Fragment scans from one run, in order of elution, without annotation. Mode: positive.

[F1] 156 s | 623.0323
{289.9315, 5} {331.9442, 8} {351.9515, 6} {393.9640, 17}
{413.9714, 11} {415.9679, 8} {455.9833, 13} {457.9796, 4}
{475.9902, 14} {477.9851, 26} {540.0036, 73} {541.0057, 9}
{558.0150, 23} {623.0317, 100}

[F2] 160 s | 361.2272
{81.0401, 3} {91.0261, 3} {93.0419, 5} {95.0580, 4}
{105.0439, 11} {107.0594, 8} {119.0628, 7} {121.0768, 7}
{131.0629, 4} {133.0785, 8} {135.0943, 3} {143.0638, 4}
{145.0798, 8} {147.0960, 6} {157.0805, 4} {159.0974, 5}
{161.1107, 3} {171.0970, 3} {173.1128, 3} {175.1286, 3}
{183.0992, 3} {185.1129, 3} {197.1153, 2} {201.1461, 2}
{302.2368, 3} {344.2508, 3} {359.2116, 29} {361.2269, 100}

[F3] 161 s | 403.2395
{81.0425, 5} {93.0424, 5} {111.0564, 5} {115.9374, 5}
{121.0755, 10} {131.0631, 6} {133.0778, 11} {143.0620, 7}
{145.0778, 8} {147.0961, 8} {157.0818, 9} {159.0958, 5}
{161.1114, 11} {173.1141, 5} {183.0994, 12} {209.0666, 5}
{213.1478, 7} {273.1055, 5} {341.1736, 6} {341.1960, 14}
{343.2162, 76} {344.2179, 17} {359.2113, 7} {369.1632, 9}
{385.2375, 5} {401.1850, 5} {401.2200, 23} {403.2395, 100}

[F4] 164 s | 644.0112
{163.1312, 4} {295.1357, 5} {323.1386, 7} {323.1850, 6}
{325.2039, 33} {326.2083, 17} {327.2196, 100} {328.2260, 29}
{329.2435, 9} {339.1847, 47} {340.1915, 10} {341.2008, 76}
{342.2050, 14} {343.2175, 50} {344.2190, 5} {345.2327, 21}
{346.2357, 8} {355.1824, 6} {359.2077, 5} {520.5045, 4}
{523.1567, 5} {568.5721, 5} {576.6752, 4} {602.0258, 13}
{603.0130, 5} {622.0321, 5} {637.9673, 6} {644.0117, 27}

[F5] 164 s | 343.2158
{81.0408, 11} {93.0430, 15} {95.0584, 19} {105.0418, 12}
{107.0579, 15} {108.0662, 15} {109.0778, 18} {119.0588, 16}
{121.0762, 26} {125.0730, 14} {133.0794, 15} {135.0926, 11}
{145.0767, 16} {154.0459, 9} {157.0777, 12} {159.0966, 22}
{161.1153, 17} {169.0828, 13} {172.0756, 10} {173.1111, 10}
{175.1303, 23} {187.1293, 11} {254.9402, 11} {285.2094, 10}
{304.2556, 25} {325.1722, 10} {341.2018, 71} {343.2148, 100}

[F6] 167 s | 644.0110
{79.0223, 4} {95.0204, 5} {207.0949, 5} {280.2484, 5}
{324.1919, 6} {325.2041, 22} {326.2091, 7} {327.2198, 100}
{328.2213, 29} {330.2454, 6} {337.1746, 5} {339.1824, 30}
{340.1855, 11} {341.1976, 47} {342.2012, 6} {343.2140, 54}
{344.2139, 7} {345.2368, 6} {358.1908, 5} {361.2289, 8}
{401.2320, 5} {493.9424, 5} {520.5110, 9} {583.0159, 5}
{602.0196, 20} {644.0082, 27}

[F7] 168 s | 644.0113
{149.1140, 3} {170.9950, 3} {188.9023, 4} {264.2535, 3}
{304.1536, 4} {323.1966, 3} {325.2059, 24} {326.2089, 5}
{327.2200, 100} {328.2238, 18} {329.2369, 8} {333.1071, 3}
{339.1832, 44} {340.1894, 10} {341.1997, 49} {342.2023, 10}
{343.2190, 36} {344.2197, 7} {345.2298, 10} {361.2263, 5}
{401.2231, 3} {415.1241, 3} {502.4938, 3} {506.1393, 3}
{582.0058, 4} {602.0255, 14} {644.0124, 21}

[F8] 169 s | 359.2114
{81.0417, 9} {93.0428, 16} {95.0594, 10} {105.0436, 18}
{107.0594, 30} {109.0747, 9} {111.0544, 7} {119.0620, 21}
{121.0769, 28} {125.0738, 8} {131.0607, 9} {133.0779, 21}
{135.0563, 10} {135.0930, 9} {145.0779, 11} {147.0943, 16}
{157.0818, 12} {159.0965, 19} {161.1137, 10} {169.0828, 10}
{171.0972, 12} {173.1167, 11} {175.1293, 8} {183.0984, 10}
{185.1156, 11} {253.1844, 7} {357.1938, 26} {359.2107, 100}

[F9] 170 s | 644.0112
{147.0979, 5} {149.0758, 5} {229.0673, 5} {250.9214, 5}
{264.2550, 6} {325.2047, 30} {326.2109, 6} {327.1826, 10}
{327.2205, 100} {328.2208, 28} {329.2337, 9} {337.1693, 6}
{339.1841, 36} {340.1874, 10} {341.2006, 56} {342.2038, 16}
{343.2161, 29} {345.2284, 6} {359.2073, 6} {361.2235, 6}
{375.2127, 5} {502.4887, 7} {520.5054, 10} {538.0126, 6}
{602.0237, 12} {603.0222, 6} {622.0231, 8} {644.0089, 30}

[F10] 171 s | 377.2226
{93.0416, 4} {95.0583, 4} {105.0421, 4} {107.0615, 5}
{111.0543, 4} {119.0623, 8} {121.0774, 7} {131.0619, 9}
{133.0795, 11} {135.0935, 6} {137.0739, 4} {143.0614, 4}
{145.0798, 5} {147.0951, 9} {157.0803, 4} {159.0976, 8}
{171.0987, 7} {197.1133, 4} {199.1305, 4} {201.1093, 3}
{201.1499, 4} {315.2266, 3} {319.1764, 3} {339.1840, 7}
{359.2119, 7} {375.2037, 11} {375.2377, 6} {377.2214, 100}

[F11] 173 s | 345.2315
{93.0422, 6} {105.0440, 7} {107.0604, 5} {119.0620, 6}
{121.0781, 9} {131.0623, 3} {133.0772, 9} {134.0832, 3}
{135.0945, 7} {142.0560, 3} {143.0615, 5} {144.0709, 3}
{145.0819, 6} {147.0955, 7} {148.9912, 3} {157.0784, 5}
{159.0960, 5} {161.1157, 4} {171.1005, 4} {185.1122, 4}
{187.1310, 3} {199.1298, 3} {201.1497, 3} {211.1290, 4}
{285.2110, 3} {343.1765, 4} {343.2152, 12} {345.2309, 100}

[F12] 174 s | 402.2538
{95.0591, 2} {105.0430, 3} {115.9337, 4} {121.0793, 2}
{125.0716, 2} {133.9473, 2} {135.0941, 2} {143.0627, 2}
{145.0814, 2} {147.0958, 3} {157.0800, 2} {158.0862, 2}
{159.0955, 3} {161.1122, 1} {169.0820, 2} {177.0293, 2}
{183.0966, 3} {197.1106, 1} {316.9813, 2} {317.1374, 2}
{341.1972, 8} {342.2060, 2} {343.2159, 17} {344.2170, 2}
{365.2016, 2} {385.2207, 1} {400.2369, 2} {402.2554, 100}

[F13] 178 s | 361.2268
{81.0411, 1} {91.0268, 2} {93.0424, 4} {95.0585, 1}
{105.0433, 2} {107.0597, 3} {119.0617, 3} {121.0761, 3}
{131.0639, 2} {133.0784, 4} {135.0942, 2} {143.0642, 1}
{145.0791, 3} {147.0950, 3} {157.0795, 2} {159.0967, 3}
{161.1116, 1} {171.0990, 2} {173.1141, 1} {185.1139, 1}
{187.1301, 1} {199.1316, 1} {211.1317, 1} {302.2365, 1}
{320.2493, 1} {344.2496, 2} {359.2109, 15} {361.2269, 100}

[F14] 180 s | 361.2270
{81.0408, 2} {93.0422, 5} {95.0585, 3} {105.0440, 5}
{107.0593, 4} {109.0754, 3} {119.0611, 6} {121.0767, 7}
{131.0621, 3} {133.0779, 8} {135.0945, 3} {143.0649, 4}
{145.0796, 8} {147.0957, 5} {149.0749, 3} {149.1111, 3}
{151.0894, 3} {157.0811, 4} {159.0963, 5} {161.1116, 4}
{171.0994, 4} {173.1140, 3} {199.1324, 3} {211.1320, 3}
{302.2394, 3} {320.2457, 3} {359.2118, 41} {361.2272, 100}

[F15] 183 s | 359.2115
{93.0420, 2} {95.0587, 2} {105.0430, 2} {107.0592, 3}
{119.0612, 2} {121.0765, 3} {123.0933, 1} {125.0724, 1}
{131.0621, 2} {133.0776, 3} {135.0940, 1} {145.0803, 2}
{147.0958, 2} {151.0918, 1} {157.0809, 2} {159.0963, 2}
{163.0926, 1} {165.0455, 1} {171.0978, 2} {173.1123, 1}
{175.0940, 1} {180.0788, 1} {189.0851, 1} {311.1455, 1}
{340.2077, 2} {341.2042, 1} {357.1968, 2} {359.2111, 100}

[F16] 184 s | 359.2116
{79.0249, 1} {81.0408, 2} {93.0426, 3} {95.0580, 2}
{105.0439, 2} {107.0592, 4} {119.0611, 3} {121.0774, 3}
{123.0929, 2} {133.0783, 3} {145.0798, 2} {147.0950, 3}
{149.0747, 2} {156.0406, 2} {159.0955, 2} {165.0477, 2}
{173.1126, 2} {180.0793, 2} {189.0860, 3} {198.0918, 2}
{211.0487, 1} {293.1323, 1} {311.1434, 1} {340.2054, 2}
{349.2131, 3} {349.7172, 1} {357.1964, 2} {359.2112, 100}

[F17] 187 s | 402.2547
{105.0436, 1} {121.0769, 1} {123.0927, 1} {125.0744, 1}
{131.0612, 1} {133.0786, 1} {135.0566, 1} {145.0808, 1}
{147.0975, 1} {157.0824, 1} {159.0961, 1} {171.0984, 1}
{185.1171, 1} {197.1145, 1} {199.1317, 1} {323.1929, 1}
{340.1870, 1} {341.2005, 7} {342.2021, 2} {343.2162, 3}
{344.2206, 1} {359.2094, 3} {360.2128, 1} {361.2244, 1}
{365.1994, 1} {402.2549, 100}

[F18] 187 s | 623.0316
{331.9455, 8} {351.9509, 6} {393.9642, 15} {413.9709, 10}
{415.9669, 11} {455.9830, 14} {457.9786, 4} {475.9901, 17}
{477.9858, 29} {540.0048, 76} {541.0067, 8} {558.0159, 23}
{623.0320, 100}

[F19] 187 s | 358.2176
{93.0440, 37} {95.0565, 30} {105.0431, 28} {107.0592, 49}
{119.0625, 39} {121.0771, 56} {125.0730, 36} {133.0785, 27}
{145.0797, 41} {147.0950, 56} {149.1109, 25} {153.0689, 27}
{159.0970, 36} {165.0475, 35} {183.0987, 26} {188.0773, 30}
{189.0854, 47} {197.0842, 87} {198.0922, 33} {206.0892, 51}
{207.0984, 32} {255.0759, 25} {293.1317, 31} {340.2081, 87}
{348.2040, 29} {349.2125, 89} {356.1858, 27} {358.2124, 100}

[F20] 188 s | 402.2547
{93.0429, 1} {95.0569, 1} {107.0608, 1} {115.9340, 1}
{119.0612, 1} {125.0749, 1} {131.0615, 2} {133.0782, 1}
{135.0942, 1} {143.0660, 1} {145.0802, 1} {147.0958, 1}
{159.0954, 1} {161.1100, 1} {171.0997, 1} {175.1279, 1}
{187.0532, 1} {213.1436, 1} {341.1998, 9} {342.1990, 3}
{343.1778, 1} {343.2150, 4} {344.2177, 1} {345.2309, 1}
{359.2135, 2} {361.2298, 1} {377.1910, 1} {402.2546, 100}

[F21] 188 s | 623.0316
{289.9307, 5} {331.9446, 7} {351.9511, 6} {353.9465, 3}
{393.9640, 16} {413.9720, 10} {415.9665, 11} {455.9825, 15}
{457.9775, 4} {475.9895, 17} {477.9857, 31} {540.0038, 74}
{541.0059, 7} {558.0156, 23} {623.0314, 100}

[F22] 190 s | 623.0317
{289.9318, 4} {331.9444, 8} {351.9519, 5} {393.9644, 15}
{395.9594, 4} {413.9704, 10} {415.9673, 8} {455.9832, 14}
{457.9809, 4} {475.9890, 14} {477.9853, 28} {540.0040, 78}
{541.0070, 9} {558.0150, 24} {623.0315, 100}

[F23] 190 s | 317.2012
{91.0257, 33} {93.0420, 67} {95.0586, 67} {97.0370, 28}
{105.0433, 53} {107.0596, 82} {119.0610, 100} {121.0770, 75}
{125.0716, 41} {131.0617, 70} {133.0787, 88} {135.0561, 35}
{135.0936, 41} {143.0628, 40} {145.0793, 74} {147.0947, 56}
{149.0749, 37} {151.0894, 28} {157.0811, 56} {159.0960, 81}
{161.0760, 37} {161.1121, 40} {163.0910, 29} {171.0985, 44}
{173.1146, 49} {185.1143, 37} {197.1166, 30} {199.1295, 39}

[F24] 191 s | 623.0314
{269.9251, 4} {289.9317, 4} {331.9453, 8} {351.9523, 5}
{393.9632, 15} {413.9707, 10} {415.9665, 9} {455.9836, 15}
{457.9778, 5} {475.9903, 15} {477.9857, 27} {540.0040, 80}
{541.0058, 9} {558.0151, 26} {623.0316, 100}

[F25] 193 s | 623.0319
{289.9308, 5} {331.9442, 7} {351.9513, 5} {393.9643, 13}
{413.9703, 9} {415.9670, 11} {455.9831, 14} {457.9783, 5}
{475.9904, 15} {477.9857, 27} {540.0038, 75} {541.0078, 7}
{558.0150, 24} {623.0317, 100}

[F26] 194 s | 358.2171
{93.0425, 22} {107.0592, 33} {119.0615, 36} {121.0759, 24}
{125.0717, 21} {131.0617, 19} {133.0792, 26} {135.0939, 32}
{143.0619, 21} {145.0819, 21} {147.0952, 35} {159.0962, 22}
{165.0476, 26} {173.1133, 21} {189.0845, 35} {198.0908, 38}
{207.0979, 20} {281.1305, 20} {298.1595, 22} {307.1612, 22}
{331.2002, 39} {331.7006, 23} {340.2074, 88} {340.7079, 30}
{349.2118, 94} {349.7156, 35} {356.1820, 31} {358.2165, 100}

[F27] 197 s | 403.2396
{93.0425, 2} {95.0577, 1} {105.0437, 2} {107.0593, 2}
{109.0408, 1} {109.0763, 1} {110.0350, 3} {119.0611, 3}
{121.0756, 2} {125.0719, 1} {131.0624, 1} {133.0782, 2}
{135.0947, 1} {143.0656, 1} {145.0791, 2} {147.0952, 3}
{157.0812, 1} {159.0968, 2} {161.1124, 1} {173.1133, 2}
{265.0981, 1} {341.1998, 28} {342.2048, 6} {343.2155, 41}
{344.2192, 7} {359.1819, 2} {401.2233, 25} {403.2398, 100}

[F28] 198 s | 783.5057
{343.2160, 4} {401.2235, 23} {402.2504, 8} {403.2395, 100}
{404.2430, 25} {405.2460, 3}

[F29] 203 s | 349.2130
{95.0575, 50} {105.0433, 49} {107.0587, 67} {109.0755, 44}
{119.0603, 78} {121.0763, 40} {131.0613, 41} {133.0787, 80}
{135.0946, 42} {145.0792, 57} {147.0948, 100} {157.0793, 40}
{159.0975, 61} {161.1125, 59} {165.0468, 57} {171.0976, 53}
{180.0806, 61} {189.0845, 83} {198.0939, 44} {215.0428, 38}
{289.1354, 47} {293.1304, 49} {303.1474, 45} {331.2021, 84}
{340.2078, 64} {340.7059, 43} {341.1692, 60} {347.2715, 70}

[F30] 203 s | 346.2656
{81.0419, 19} {91.0261, 20} {93.0432, 35} {95.0584, 24}
{105.0445, 42} {107.0593, 43} {109.0751, 11} {119.0612, 52}
{121.0768, 38} {131.0626, 32} {133.0782, 49} {135.0942, 19}
{143.0620, 23} {145.0788, 31} {147.0950, 34} {148.0968, 12}
{149.1102, 18} {157.0813, 16} {159.0973, 26} {161.1122, 29}
{171.0976, 24} {173.1136, 26} {185.1143, 20} {211.1322, 12}
{213.1482, 12} {304.2522, 19} {344.2206, 100} {346.2644, 32}

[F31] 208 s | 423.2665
{105.0433, 8} {107.0581, 9} {112.9673, 9} {119.0620, 9}
{133.0775, 8} {145.0801, 7} {147.0952, 15} {149.1112, 8}
{159.0957, 9} {283.1102, 10} {307.1491, 9} {319.1490, 8}
{349.1585, 8} {351.1747, 9} {359.1793, 41} {360.1779, 8}
{361.2282, 73} {362.2296, 20} {363.2404, 31} {364.2444, 10}
{367.1717, 13} {377.1942, 47} {378.1955, 13} {395.2017, 32}
{405.1862, 7} {420.2391, 11} {421.2492, 76} {423.2662, 100}

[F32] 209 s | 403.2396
{81.0408, 1} {93.0417, 2} {105.0438, 2} {107.0585, 2}
{109.0755, 1} {119.0615, 2} {121.0767, 3} {125.0723, 1}
{131.0628, 2} {133.0785, 3} {135.0939, 1} {145.0801, 2}
{147.0954, 3} {149.1083, 1} {151.0907, 1} {157.0815, 1}
{159.0970, 1} {161.1131, 1} {185.1157, 1} {267.1968, 1}
{341.1990, 7} {342.2054, 2} {343.2159, 35} {344.2188, 7}
{345.2236, 1} {365.1987, 1} {401.2233, 11} {403.2398, 100}

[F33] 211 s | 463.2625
{119.0615, 2} {133.0791, 2} {162.0931, 2} {341.2036, 2}
{343.2156, 20} {344.2183, 7} {359.1864, 3} {377.1880, 2}
{385.2292, 4} {401.2258, 7} {402.2275, 2} {403.2386, 78}
{404.2423, 23} {405.1902, 3} {405.2497, 3} {423.2004, 3}
{461.2447, 8} {463.2624, 100}

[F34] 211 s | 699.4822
{303.2200, 2} {341.2001, 3} {343.2177, 6} {344.2218, 2}
{357.1960, 3} {358.1982, 3} {359.2109, 37} {360.2151, 11}
{361.2271, 100} {362.2308, 20} {363.2341, 3} {375.2112, 4}
{375.2445, 6} {376.2458, 3} {377.2212, 3} {381.1957, 3}
{383.2119, 2} {401.2238, 4}

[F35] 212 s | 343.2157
{91.0279, 3} {93.0414, 7} {95.0573, 5} {105.0436, 8}
{107.0597, 10} {109.0752, 4} {119.0611, 12} {121.0769, 6}
{123.0931, 5} {131.0611, 5} {133.0798, 9} {145.0775, 8}
{147.0948, 7} {149.1114, 4} {155.0654, 3} {157.0829, 4}
{159.0958, 8} {161.1123, 3} {169.0812, 3} {171.0960, 5}
{173.1128, 7} {175.1279, 3} {185.1135, 4} {187.1292, 3}
{302.2359, 6} {304.2504, 3} {341.1997, 9} {343.2167, 100}

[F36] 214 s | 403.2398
{81.0403, 1} {91.0270, 1} {95.0581, 2} {105.0436, 3}
{107.0592, 2} {109.0757, 1} {119.0611, 3} {121.0770, 2}
{131.0613, 1} {133.0785, 3} {135.0933, 1} {145.0800, 3}
{147.0946, 3} {157.0801, 1} {159.0964, 2} {161.1134, 1}
{173.1124, 1} {185.1126, 1} {325.2063, 1} {341.1987, 11}
{342.2027, 2} {343.2149, 26} {344.2187, 5} {345.2287, 1}
{385.2303, 5} {386.2296, 1} {401.2237, 14} {403.2400, 100}

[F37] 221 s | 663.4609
{341.1997, 9} {342.2022, 2} {343.2160, 100} {344.2193, 24}
{345.2296, 11} {346.2352, 2}

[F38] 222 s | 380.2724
{93.0426, 40} {95.0579, 68} {105.0434, 43} {107.0594, 100}
{109.0750, 40} {119.0611, 61} {121.0769, 65} {123.0924, 41}
{125.0726, 39} {131.0620, 39} {133.0783, 78} {135.0938, 55}
{139.0889, 29} {143.0634, 28} {145.0796, 68} {147.0956, 97}
{149.1110, 49} {151.0907, 67} {157.0800, 32} {159.0969, 61}
{161.1123, 43} {163.0913, 27} {171.0968, 39} {173.1131, 44}
{285.2092, 37} {303.2216, 34} {320.2484, 30} {362.2607, 35}

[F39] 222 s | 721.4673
{341.1994, 10} {343.2157, 35} {344.2189, 8} {345.2294, 2}
{401.2235, 100} {402.2281, 29} {403.2385, 24} {404.2424, 4}

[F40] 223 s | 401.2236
{81.0398, 1} {95.0580, 1} {105.0436, 2} {107.0606, 2}
{109.0394, 1} {119.0609, 2} {121.0778, 1} {123.0572, 1}
{133.0770, 2} {135.0952, 1} {145.0793, 2} {147.0948, 3}
{159.0976, 1} {171.0979, 1} {339.1846, 1} {341.1999, 42}
{342.2029, 8} {343.2153, 16} {344.2162, 2} {385.2264, 1}
{399.2100, 2} {401.2235, 100}

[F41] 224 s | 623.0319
{289.9325, 4} {331.9458, 7} {351.9517, 6} {393.9651, 15}
{413.9707, 10} {415.9663, 10} {455.9829, 14} {457.9793, 4}
{475.9902, 15} {477.9856, 30} {540.0041, 75} {541.0056, 8}
{558.0157, 25} {623.0313, 100}

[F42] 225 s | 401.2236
{93.0427, 2} {105.0448, 2} {107.0595, 3} {119.0610, 2}
{125.0725, 2} {133.0785, 3} {145.0798, 2} {147.0946, 3}
{159.0958, 2} {341.2001, 93} {342.2038, 21} {343.2151, 26}
{344.2190, 4} {399.2081, 2} {401.2236, 100}

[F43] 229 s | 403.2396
{93.0421, 2} {95.0584, 2} {105.0443, 3} {107.0595, 4}
{109.0745, 2} {119.0626, 3} {121.0774, 3} {131.0621, 3}
{133.0775, 3} {135.0949, 3} {145.0790, 4} {147.0968, 3}
{157.0796, 2} {159.0969, 2} {161.1127, 2} {325.2008, 2}
{341.1999, 25} {342.2025, 5} {343.2156, 53} {344.2183, 11}
{345.2285, 3} {359.1806, 3} {377.1903, 2} {385.2283, 5}
{386.2291, 2} {387.1772, 2} {401.2235, 40} {403.2395, 100}

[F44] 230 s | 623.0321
{289.9312, 5} {329.9496, 4} {331.9457, 10} {351.9518, 6}
{393.9646, 15} {395.9596, 4} {413.9708, 11} {415.9669, 10}
{455.9829, 15} {457.9811, 6} {475.9903, 17} {477.9858, 30}
{540.0043, 79} {541.0074, 9} {558.0153, 26} {623.0318, 100}

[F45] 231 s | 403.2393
{93.0424, 3} {95.0578, 2} {105.0442, 3} {107.0586, 2}
{119.0618, 2} {121.0766, 2} {123.0569, 2} {131.0626, 2}
{133.0795, 2} {135.0950, 2} {145.0794, 4} {147.0956, 4}
{149.1109, 1} {157.0815, 3} {159.0970, 2} {171.0978, 2}
{173.1140, 2} {187.1303, 2} {341.2007, 19} {342.2021, 5}
{343.2151, 45} {344.2193, 7} {345.2336, 2} {359.1812, 3}
{385.2255, 5} {387.1801, 2} {401.2233, 32} {403.2394, 100}

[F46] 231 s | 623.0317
{269.9242, 3} {289.9323, 6} {329.9470, 4} {331.9447, 9}
{351.9515, 8} {353.9483, 4} {393.9638, 17} {413.9710, 11}
{415.9659, 11} {455.9825, 16} {457.9794, 5} {475.9906, 17}
{477.9858, 33} {540.0043, 81} {541.0074, 10} {558.0151, 27}
{623.0321, 100}

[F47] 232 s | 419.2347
{133.0774, 1} {315.2200, 4} {316.2221, 1} {341.2004, 1}
{357.1934, 1} {359.2109, 37} {360.2143, 7} {361.2227, 2}
{377.2219, 1} {417.2191, 2} {419.2347, 100}

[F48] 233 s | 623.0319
{289.9313, 5} {331.9455, 7} {351.9510, 5} {353.9475, 3}
{393.9636, 14} {413.9708, 10} {415.9675, 10} {455.9832, 12}
{457.9796, 4} {475.9901, 15} {477.9866, 28} {540.0038, 73}
{541.0068, 8} {558.0140, 24} {623.0312, 100}

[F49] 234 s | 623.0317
{289.9302, 5} {331.9445, 8} {351.9523, 6} {393.9659, 14}
{413.9729, 9} {415.9666, 9} {455.9831, 15} {457.9798, 4}
{475.9905, 16} {477.9856, 30} {540.0045, 73} {541.0064, 8}
{558.0156, 24} {623.0314, 100}

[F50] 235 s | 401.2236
{147.0950, 2} {341.1999, 100} {342.2038, 20} {343.2139, 8}
{401.2232, 42}

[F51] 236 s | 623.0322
{289.9335, 6} {331.9439, 9} {351.9512, 6} {373.9575, 3}
{393.9645, 18} {413.9705, 10} {415.9670, 10} {455.9838, 16}
{457.9802, 4} {475.9900, 15} {477.9855, 30} {478.9847, 4}
{540.0040, 84} {541.0074, 10} {558.0153, 28} {623.0322, 100}

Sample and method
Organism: Sarcophyton glaucum
Mass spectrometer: maXis
Method: C18 reverse phase, ESI positive, maXis
Material: soft coral crude extract
Strain: S. glaucum clade D
Setting: Pinchers
Extract: dichloromethane-methanol (1:1)
Latitude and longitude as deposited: 7.34 N, 134.43 E
Dataset: Sarcophyton coral samples from Palau
Accession: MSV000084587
